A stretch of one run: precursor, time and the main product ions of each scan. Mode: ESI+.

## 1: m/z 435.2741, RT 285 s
- INTENSE (above 30% of base peak): 241.138, 433.253, 435.269
- MODERATE (10-30%): 163.072, 186.849, 200.185, 206.056, 227.123, 245.144, 245.165, 249.151, 295.062, 338.113, 345.208, 377.259, 380.688, 415.206, 417.278

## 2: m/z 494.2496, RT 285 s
- INTENSE (above 30% of base peak): 119.089, 145.093, 154.091, 159.028, 159.111, 266.023, 276.011, 336.935, 351.164, 353.211, 368.999, 392.091, 419.173, 461.356, 474.724, 477.324, 491.202, 491.263

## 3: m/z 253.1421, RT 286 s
- INTENSE (above 30% of base peak): 253.140
- MODERATE (10-30%): 98.982, 109.023, 114.957, 128.168, 147.991, 151.106, 157.943, 166.058, 211.992, 227.144
- FAINT (below 10%): 130.984

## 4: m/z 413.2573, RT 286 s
- INTENSE (above 30% of base peak): 78.947, 181.118, 227.125, 271.169, 277.104, 286.184, 303.043, 323.215, 326.173, 339.229, 343.185, 360.115, 377.263, 377.967, 382.036, 395.261, 411.252, 411.346

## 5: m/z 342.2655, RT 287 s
- INTENSE (above 30% of base peak): 240.231, 283.189, 342.264
- MODERATE (10-30%): 144.100, 177.229, 216.135, 240.122, 241.231, 245.091, 246.201, 253.100, 265.857, 281.126, 283.085, 285.212, 289.192, 297.920, 327.195

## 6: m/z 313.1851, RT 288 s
- INTENSE (above 30% of base peak): 109.098, 133.099, 153.089, 155.104, 171.094, 199.075, 210.043, 235.064, 249.186, 253.144, 271.087, 275.209, 279.198, 285.115, 295.209, 298.264, 311.168, 311.211

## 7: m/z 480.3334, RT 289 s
- INTENSE (above 30% of base peak): 134.100, 183.100, 196.159, 221.116, 461.263, 463.306, 480.331
- MODERATE (10-30%): 129.069, 177.147, 189.031, 204.033, 245.037, 251.999, 381.212, 445.322, 462.253, 465.279, 478.315

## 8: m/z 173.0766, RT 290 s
- INTENSE (above 30% of base peak): 173.077
- MODERATE (10-30%): 87.972, 98.981, 108.863, 109.104, 110.089, 124.993, 126.102, 130.011, 137.995, 150.017, 155.070, 171.084

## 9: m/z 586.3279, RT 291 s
- INTENSE (above 30% of base peak): 157.084, 227.134, 293.205, 304.107, 323.909, 543.311, 561.321, 569.341, 577.815, 586.321
- MODERATE (10-30%): 95.047, 125.053, 154.130, 201.107, 338.277, 359.016, 564.518, 570.349

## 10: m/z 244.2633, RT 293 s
- INTENSE (above 30% of base peak): 244.260
- MODERATE (10-30%): 106.858, 107.962, 121.099, 142.012, 149.124, 156.133, 158.113, 168.152, 168.178, 173.091, 184.160, 204.081, 207.131, 222.130, 225.141, 225.186, 227.194

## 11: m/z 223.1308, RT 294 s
- INTENSE (above 30% of base peak): 118.070, 129.064, 149.022, 165.072, 171.850, 178.115, 183.087, 188.015, 200.965, 204.090, 221.075, 221.146
- MODERATE (10-30%): 184.958

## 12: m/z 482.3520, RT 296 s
- INTENSE (above 30% of base peak): 137.059, 148.008, 151.111, 193.050, 209.084, 267.163, 280.240, 300.171, 305.174, 343.189, 354.109, 383.699, 417.264, 427.316, 437.188, 464.293, 464.340, 480.292

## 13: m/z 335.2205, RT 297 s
- INTENSE (above 30% of base peak): 335.216
- MODERATE (10-30%): 302.056, 314.212, 333.317
- FAINT (below 10%): 136.003, 140.838, 143.015, 181.043, 191.984, 199.077, 220.105, 245.277, 245.989, 259.808, 289.185, 301.175, 316.269, 333.199

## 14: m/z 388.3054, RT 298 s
- INTENSE (above 30% of base peak): 388.303
- MODERATE (10-30%): 91.053, 107.078, 149.024, 155.107, 208.061, 227.167, 277.176, 283.149, 285.131, 308.195, 312.032, 329.236, 341.156, 341.189, 342.179, 356.157, 386.221

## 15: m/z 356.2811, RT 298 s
- INTENSE (above 30% of base peak): 356.276
- MODERATE (10-30%): 117.006, 129.078, 166.212, 177.060, 221.987, 251.158, 253.118, 266.922, 286.157, 296.123, 296.918, 296.962, 297.209, 298.226, 318.168, 323.279, 340.271

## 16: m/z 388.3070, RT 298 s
- INTENSE (above 30% of base peak): 127.846, 149.017, 171.136, 176.123, 241.070, 273.103, 295.223, 297.189, 308.160, 313.201, 330.229, 333.274, 353.271, 369.224, 379.160, 385.209, 386.245, 386.284

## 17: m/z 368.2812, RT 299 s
- INTENSE (above 30% of base peak): 135.000, 140.067, 249.959, 276.140, 287.121, 337.191, 366.247, 368.280
- MODERATE (10-30%): 109.050, 149.131, 174.826, 195.118, 235.137, 267.118, 271.127, 308.143, 329.163, 366.122

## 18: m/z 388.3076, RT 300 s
- INTENSE (above 30% of base peak): 388.302
- MODERATE (10-30%): 114.006, 133.095, 197.226, 206.085, 254.250, 258.296, 281.784, 289.141, 293.192, 300.057, 311.217, 325.229, 329.219, 331.213, 352.131, 369.273, 371.207

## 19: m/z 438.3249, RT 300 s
- INTENSE (above 30% of base peak): 139.072, 191.097, 226.949, 253.758, 279.035, 328.196, 346.989, 347.052, 356.172, 359.330, 385.193, 389.796, 401.222, 420.265, 421.359, 422.238, 436.243, 436.291

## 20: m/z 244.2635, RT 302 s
- INTENSE (above 30% of base peak): 244.262
- MODERATE (10-30%): 89.105, 97.096, 123.111, 155.100, 157.052, 178.115, 179.102, 183.149, 184.117, 197.147, 198.990, 203.135, 205.131, 208.118, 211.169
- FAINT (below 10%): 183.114, 183.184

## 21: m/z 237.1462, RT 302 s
- INTENSE (above 30% of base peak): 237.144
- MODERATE (10-30%): 112.990, 128.056, 193.963, 194.120, 196.056, 203.138, 207.051, 215.115
- FAINT (below 10%): 154.033, 204.960

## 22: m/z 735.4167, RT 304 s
- INTENSE (above 30% of base peak): 735.411
- MODERATE (10-30%): 131.064, 152.071, 165.131, 171.136, 172.132, 243.144, 269.161, 303.154, 317.183, 397.178, 405.218, 503.232, 566.279, 592.300, 601.001, 733.413, 733.446

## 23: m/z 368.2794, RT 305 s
- INTENSE (above 30% of base peak): 368.275
- MODERATE (10-30%): 189.163, 205.046, 261.183, 267.264, 279.730, 293.168, 295.213, 306.009, 307.312, 308.129, 309.206, 332.210, 339.163, 343.078, 345.789, 366.144, 366.270

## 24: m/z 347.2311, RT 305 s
- INTENSE (above 30% of base peak): 135.005, 219.126, 328.286, 347.228
- MODERATE (10-30%): 148.068, 183.909, 188.086, 206.119, 235.198, 240.063, 252.034, 265.251, 287.199, 291.232, 305.240, 315.173, 329.253, 331.319

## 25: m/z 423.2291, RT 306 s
- INTENSE (above 30% of base peak): 171.132, 381.173, 420.234, 421.180, 421.254, 423.231
- MODERATE (10-30%): 165.052, 177.110, 203.144, 208.224, 224.169, 263.142, 271.110, 355.211, 361.033, 361.192, 398.687, 421.143

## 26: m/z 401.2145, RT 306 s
- INTENSE (above 30% of base peak): 120.085, 167.112, 171.133, 210.982, 261.015, 261.224, 275.149, 327.047, 337.798, 339.215, 351.817, 355.226, 376.240, 382.254, 390.720, 392.319, 392.721, 399.279

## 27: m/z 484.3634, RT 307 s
- INTENSE (above 30% of base peak): 298.013, 364.938, 380.214, 473.791, 481.233, 482.244, 484.362
- MODERATE (10-30%): 171.134, 253.112, 295.250, 314.794, 321.068, 353.031, 385.244, 391.428, 427.295, 471.325, 482.359

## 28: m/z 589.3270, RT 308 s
- INTENSE (above 30% of base peak): 213.117, 227.126, 309.205, 383.206, 397.221, 401.218, 415.228, 553.299, 554.302, 571.308, 572.319, 589.335
- MODERATE (10-30%): 156.197, 211.146, 276.124, 283.159, 339.717, 476.224

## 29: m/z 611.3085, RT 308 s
- INTENSE (above 30% of base peak): 609.314, 611.302
- MODERATE (10-30%): 135.000, 162.046, 191.097, 216.164, 233.182, 253.071, 273.185, 317.221, 339.174, 429.054, 440.230, 459.267, 461.248, 549.279, 600.961, 608.358

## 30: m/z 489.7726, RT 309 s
- INTENSE (above 30% of base peak): 141.818, 171.137, 233.127, 260.951, 274.169, 344.206, 349.692, 353.293, 374.273, 429.033, 429.264, 443.125, 451.323, 451.970, 472.700, 487.284, 487.301, 487.791

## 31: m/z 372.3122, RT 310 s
- INTENSE (above 30% of base peak): 126.854, 187.126, 215.804, 253.217, 254.215, 255.248, 280.206, 287.114, 313.217, 339.182
- MODERATE (10-30%): 97.059, 139.070, 200.104, 222.741, 275.205, 333.194, 370.228, 370.280

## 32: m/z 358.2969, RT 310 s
- INTENSE (above 30% of base peak): 358.294
- MODERATE (10-30%): 246.907, 257.108, 312.254, 324.680, 329.022, 338.237, 339.134, 340.866, 342.198, 356.224, 356.276, 356.356
- FAINT (below 10%): 195.102, 255.954, 299.223, 300.226, 348.106

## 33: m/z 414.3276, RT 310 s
- INTENSE (above 30% of base peak): 107.093, 125.098, 215.150, 233.164, 237.106, 271.238, 300.164, 312.286, 315.166, 351.131, 353.035, 358.259, 370.269, 384.222, 399.295, 403.681, 406.184, 412.346

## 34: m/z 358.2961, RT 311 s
- INTENSE (above 30% of base peak): 358.293
- MODERATE (10-30%): 157.102, 197.189, 299.220, 340.282, 354.214, 356.269
- FAINT (below 10%): 134.996, 176.145, 184.031, 235.971, 259.096, 271.248, 301.165, 315.153, 320.185, 345.105, 356.222

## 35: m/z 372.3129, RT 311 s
- INTENSE (above 30% of base peak): 313.207, 372.309
- MODERATE (10-30%): 164.123, 202.130, 210.193, 221.043, 233.115, 248.103, 253.062, 253.239, 254.249, 265.906, 279.238, 279.737, 296.020, 309.143, 314.211, 370.338

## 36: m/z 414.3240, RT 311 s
- INTENSE (above 30% of base peak): 414.322
- MODERATE (10-30%): 130.061, 174.038, 242.103, 246.189, 261.115, 289.188, 295.185, 301.099, 353.189, 412.215, 412.340
- FAINT (below 10%): 97.094, 337.242, 340.187, 361.241, 399.263, 412.303

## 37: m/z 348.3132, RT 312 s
- INTENSE (above 30% of base peak): 121.058, 130.102, 137.090, 175.034, 189.084, 197.078, 229.911, 230.041, 273.939, 289.168, 290.154, 291.151, 309.101, 313.134, 330.303, 331.185, 331.286, 346.226

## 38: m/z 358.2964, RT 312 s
- INTENSE (above 30% of base peak): 358.294
- MODERATE (10-30%): 120.994, 270.901, 299.224, 300.219, 319.174, 332.689, 340.290, 350.695
- FAINT (below 10%): 144.105, 227.207, 256.974, 268.121, 301.072, 313.219, 320.192, 329.163, 356.266

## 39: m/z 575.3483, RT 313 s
- INTENSE (above 30% of base peak): 227.127, 387.237, 415.232, 557.333
- MODERATE (10-30%): 179.129, 245.140, 257.108, 325.107, 359.304, 369.230, 371.215, 388.238, 499.053, 538.734, 539.325, 540.316, 558.336, 573.195

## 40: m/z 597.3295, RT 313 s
- INTENSE (above 30% of base peak): 597.326
- MODERATE (10-30%): 193.122, 209.150, 211.071, 213.039, 250.151, 255.051, 267.137, 376.116, 388.893, 397.230, 399.196, 427.222, 457.274, 541.296, 561.393, 594.357, 595.339

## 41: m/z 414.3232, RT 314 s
- INTENSE (above 30% of base peak): 414.321
- FAINT (below 10%): 106.070, 119.084, 123.868, 137.048, 144.100, 167.029, 268.274, 268.727, 282.145, 293.202, 295.227, 306.744, 353.050, 368.972, 397.341, 399.140, 412.013

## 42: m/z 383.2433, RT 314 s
- INTENSE (above 30% of base peak): 381.261, 383.240
- MODERATE (10-30%): 147.114, 237.131, 254.238, 315.162, 340.282, 342.150, 375.680, 380.719
- FAINT (below 10%): 178.057, 265.147, 265.965, 332.207, 341.109, 381.710

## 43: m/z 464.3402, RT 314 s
- INTENSE (above 30% of base peak): 156.001, 165.085, 246.142, 274.882, 443.265, 464.337
- MODERATE (10-30%): 91.049, 130.068, 165.160, 227.126, 228.136, 245.137, 273.171, 311.137, 402.934, 443.880, 445.227, 448.255

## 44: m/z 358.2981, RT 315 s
- INTENSE (above 30% of base peak): 305.170, 358.296
- MODERATE (10-30%): 144.102, 153.052, 157.951, 214.144, 241.212, 277.210, 290.876, 291.984, 296.020, 297.076, 297.247, 299.213, 300.947, 329.293, 340.275, 341.164

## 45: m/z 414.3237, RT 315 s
- INTENSE (above 30% of base peak): 414.320
- MODERATE (10-30%): 119.080, 310.137, 312.676, 353.012, 361.234, 370.978
- FAINT (below 10%): 164.141, 164.894, 193.992, 208.118, 258.111, 300.136, 335.283, 339.336, 361.654, 399.236, 412.142

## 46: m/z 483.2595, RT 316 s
- INTENSE (above 30% of base peak): 483.252
- MODERATE (10-30%): 109.096, 177.057, 177.089, 203.107, 233.152, 238.119, 251.160, 256.209, 279.158, 282.179, 298.171, 339.930, 346.993, 381.282, 411.286, 421.233, 423.262

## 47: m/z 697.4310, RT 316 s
- INTENSE (above 30% of base peak): 99.079, 219.050, 393.306, 509.321, 572.085, 697.429
- MODERATE (10-30%): 178.051, 238.116, 249.925, 267.173, 277.143, 409.174, 492.332, 532.815, 538.752, 643.422, 679.829, 695.407

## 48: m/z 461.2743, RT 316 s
- INTENSE (above 30% of base peak): 143.978, 199.969, 227.063, 245.141, 335.303, 393.258, 393.310, 394.316, 407.148, 443.256, 444.263
- MODERATE (10-30%): 199.135, 227.127, 227.168, 239.161, 273.173, 442.220, 459.204

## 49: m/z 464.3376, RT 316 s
- INTENSE (above 30% of base peak): 150.044, 181.118, 201.082, 239.158, 251.119, 273.170, 346.130, 350.110, 391.145, 402.263, 428.333, 436.448, 445.298, 455.731, 464.339
- MODERATE (10-30%): 214.972, 287.161, 407.184

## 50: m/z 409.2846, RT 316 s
- INTENSE (above 30% of base peak): 407.242, 409.280
- MODERATE (10-30%): 93.999, 135.003, 135.118, 205.140, 212.090, 235.155, 263.142, 286.013, 313.116, 361.260, 362.301, 365.228, 366.179, 368.212, 391.307, 393.262

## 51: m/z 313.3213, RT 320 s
- INTENSE (above 30% of base peak): 313.319
- MODERATE (10-30%): 253.141, 268.261, 275.205, 305.136
- FAINT (below 10%): 98.972, 122.100, 135.107, 165.121, 173.124, 192.992, 245.151, 269.262, 293.161, 304.684, 310.278, 311.177, 311.254

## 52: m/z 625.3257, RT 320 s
- INTENSE (above 30% of base peak): 108.086, 121.095, 199.174, 271.120, 437.205, 487.381, 607.340, 621.969, 622.391, 622.865, 623.363, 625.329
- MODERATE (10-30%): 119.082, 193.047, 292.086, 367.204, 481.245, 579.281

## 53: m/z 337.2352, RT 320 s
- INTENSE (above 30% of base peak): 327.778, 335.218, 337.232
- MODERATE (10-30%): 165.126, 176.163, 178.009, 205.123, 237.158, 256.830, 277.173, 279.128, 283.179, 296.764, 297.265, 310.754, 319.284, 333.914, 335.148

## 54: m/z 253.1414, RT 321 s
- INTENSE (above 30% of base peak): 253.141
- MODERATE (10-30%): 76.909, 140.109, 149.092, 193.114, 220.079, 247.746, 248.935, 251.117, 251.167
- FAINT (below 10%): 139.112, 163.143, 207.143, 209.113, 219.138, 233.215, 242.896, 245.764

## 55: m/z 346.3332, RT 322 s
- INTENSE (above 30% of base peak): 96.978, 107.029, 107.081, 109.058, 112.110, 133.095, 191.031, 199.027, 200.053, 208.770, 239.777, 241.233, 275.209, 284.295, 325.132, 331.250, 336.107, 343.661

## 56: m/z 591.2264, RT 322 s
- INTENSE (above 30% of base peak): 98.067, 117.069, 122.034, 137.053, 155.142, 171.128, 201.118, 203.100, 204.110, 205.049, 219.103, 247.058, 267.154, 327.164, 362.225, 411.734, 544.244, 572.642

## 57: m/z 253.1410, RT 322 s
- INTENSE (above 30% of base peak): 253.138
- MODERATE (10-30%): 109.098, 126.999, 137.995, 167.142, 177.057, 188.059, 189.155, 193.993, 194.991, 195.914, 205.103, 223.127, 236.056, 251.118, 251.166, 251.197
- FAINT (below 10%): 135.109

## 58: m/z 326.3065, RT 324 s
- INTENSE (above 30% of base peak): 137.043, 151.148, 163.077, 167.107, 196.107, 222.768, 223.199, 247.239, 264.956, 267.212, 272.794, 285.277, 288.269, 307.166, 308.286, 310.327, 315.187, 324.166

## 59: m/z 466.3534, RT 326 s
- INTENSE (above 30% of base peak): 116.957, 121.095, 181.084, 189.084, 201.079, 225.192, 226.104, 265.176, 317.151, 335.151, 361.786, 376.954, 394.214, 414.306, 418.273, 427.296, 449.296, 466.354

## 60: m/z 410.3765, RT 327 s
- INTENSE (above 30% of base peak): 410.378
- MODERATE (10-30%): 109.098, 147.116, 158.001, 181.054, 224.097, 227.068, 267.150, 277.176, 322.346, 335.220, 350.338, 374.073, 376.316, 391.255, 393.354, 394.343, 408.300

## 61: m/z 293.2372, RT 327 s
- INTENSE (above 30% of base peak): 160.129, 293.240
- MODERATE (10-30%): 114.125, 136.994, 141.086, 159.018, 171.115, 201.166, 205.066, 205.120, 228.883, 273.236, 274.225, 290.995, 291.110
- FAINT (below 10%): 149.131, 235.045, 277.216

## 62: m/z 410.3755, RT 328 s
- INTENSE (above 30% of base peak): 410.374
- MODERATE (10-30%): 131.089, 146.957, 154.090, 209.112, 229.073, 239.133, 253.188, 260.077, 264.166, 287.964, 311.203, 317.885, 346.014, 357.228, 359.247, 365.163, 403.709

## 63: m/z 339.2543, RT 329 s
- INTENSE (above 30% of base peak): 133.067, 143.084, 158.900, 161.861, 188.053, 188.157, 233.921, 253.122, 262.145, 279.201, 280.229, 280.973, 296.921, 299.165, 305.250, 323.258, 325.196, 337.239

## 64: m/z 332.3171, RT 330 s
- INTENSE (above 30% of base peak): 296.293, 332.315
- MODERATE (10-30%): 95.079, 109.094, 149.058, 159.053, 161.128, 242.000, 275.182, 278.281, 282.904, 297.288, 314.300, 315.321, 315.360, 316.308, 327.227, 330.153

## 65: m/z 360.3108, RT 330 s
- INTENSE (above 30% of base peak): 360.310
- MODERATE (10-30%): 133.095, 148.978, 159.144, 163.112, 251.194, 255.228, 256.234, 269.272, 276.259, 286.120, 300.954, 315.127, 321.200, 322.271, 343.207, 343.255, 357.359

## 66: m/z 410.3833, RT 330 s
- INTENSE (above 30% of base peak): 144.102, 149.126, 150.063, 184.168, 228.095, 238.939, 255.165, 297.244, 322.174, 345.237, 346.029, 351.339, 360.107, 371.188, 377.120, 399.168, 401.190, 408.300

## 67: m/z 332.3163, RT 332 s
- INTENSE (above 30% of base peak): 105.030, 149.057, 150.063
- MODERATE (10-30%): 86.095, 106.035, 148.995, 160.987, 178.942, 220.221, 250.051, 276.114, 278.284, 295.271, 296.284, 314.306, 315.190, 315.314, 332.317

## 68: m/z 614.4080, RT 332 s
- INTENSE (above 30% of base peak): 282.278, 300.289, 301.291
- MODERATE (10-30%): 263.184, 281.086, 282.225, 301.137, 316.018, 322.278, 392.220, 458.270, 491.092, 567.643, 573.180, 597.313, 611.344, 611.477, 612.346

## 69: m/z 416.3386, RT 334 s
- INTENSE (above 30% of base peak): 416.336
- MODERATE (10-30%): 162.110, 249.114, 354.151
- FAINT (below 10%): 119.080, 135.075, 146.114, 197.114, 215.057, 258.156, 261.144, 266.211, 281.140, 306.754, 344.163, 357.288, 399.323, 409.750

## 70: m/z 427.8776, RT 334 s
- INTENSE (above 30% of base peak): 109.096, 136.916, 144.100, 189.086, 189.122, 210.185, 305.108, 311.120, 325.150, 330.671, 346.140, 365.836, 366.827, 393.341, 393.842, 418.233, 425.294, 427.874

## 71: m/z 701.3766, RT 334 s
- INTENSE (above 30% of base peak): 701.375
- MODERATE (10-30%): 86.956, 115.047, 134.066, 250.038, 344.218, 352.150, 355.151, 415.158, 456.296, 472.770, 475.262, 506.241, 598.248, 688.455, 695.915, 697.533, 699.434

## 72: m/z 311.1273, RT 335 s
- INTENSE (above 30% of base peak): 142.937, 311.126
- MODERATE (10-30%): 136.929, 293.214
- FAINT (below 10%): 105.062, 123.076, 146.070, 149.129, 152.084, 189.001, 215.065, 223.116, 229.194, 249.142, 261.025, 291.256, 296.301, 309.207

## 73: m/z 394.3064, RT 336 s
- INTENSE (above 30% of base peak): 93.046, 110.070, 157.099, 171.001, 183.968, 198.180, 199.097, 228.965, 243.203, 252.053, 289.148, 296.918, 301.293, 305.118, 335.217, 337.396, 392.343, 394.305

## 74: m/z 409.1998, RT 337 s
- INTENSE (above 30% of base peak): 120.988, 123.112, 163.003, 172.134, 180.195, 185.082, 221.152, 222.872, 272.840, 295.168, 340.286, 343.137, 377.240, 389.278, 390.048, 393.270, 407.159, 407.228

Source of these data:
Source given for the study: Homo sapiens
Acquired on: maXis
Project: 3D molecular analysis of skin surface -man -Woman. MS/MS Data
